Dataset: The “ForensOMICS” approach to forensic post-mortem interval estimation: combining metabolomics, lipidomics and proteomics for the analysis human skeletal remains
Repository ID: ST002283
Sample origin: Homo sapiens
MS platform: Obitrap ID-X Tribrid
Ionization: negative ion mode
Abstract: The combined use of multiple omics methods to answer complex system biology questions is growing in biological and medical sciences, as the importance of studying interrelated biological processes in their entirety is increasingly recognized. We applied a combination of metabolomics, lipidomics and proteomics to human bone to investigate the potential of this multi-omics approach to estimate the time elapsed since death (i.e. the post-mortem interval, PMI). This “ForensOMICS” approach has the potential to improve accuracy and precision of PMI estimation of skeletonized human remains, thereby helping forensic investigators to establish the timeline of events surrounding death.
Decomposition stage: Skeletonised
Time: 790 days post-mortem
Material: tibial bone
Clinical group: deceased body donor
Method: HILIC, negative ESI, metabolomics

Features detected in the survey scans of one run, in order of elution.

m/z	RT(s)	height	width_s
377.299	733	2.8e4	8
420.898	733	2.6e4	27
972.660	733	2.5e4	11
969.644	733	2.2e4	16
979.758	734	8.1e4	31
1091.844	734	6.9e4	24
1093.844	734	4.9e4	22
839.612	734	2.8e4	41
789.606	734	2.5e4	8
1150.877	734	2.5e4	4
434.871	734	2.2e4	5
940.628	735	3.0e4	65
696.788	735	4.0e4	76
440.284	735	3.6e4	71
1069.875	735	2.8e4	6
1068.808	735	2.4e4	15
981.759	735	2.3e4	19
1111.855	735	2.2e4	16
989.696	736	3.0e4	23
1049.797	736	5.3e4	22
980.760	737	6.0e4	25
1092.846	737	5.0e4	28
1094.844	737	3.4e4	21
780.564	737	2.7e4	32
756.751	737	2.5e4	19
713.840	737	2.2e4	4
913.605	737	2.2e4	7
482.869	738	2.7e4	45
688.764	738	2.4e4	13
1046.702	738	2.3e4	8
484.805	738	2.2e4	26
398.884	738	2.1e4	12
969.644	739	2.1e4	4
760.765	740	2.9e4	32
927.596	740	2.8e4	27
643.374	740	2.3e4	22
608.319	740	2.2e4	29
850.633	740	3.1e4	32
828.752	740	3.0e4	19
832.763	740	2.2e4	22
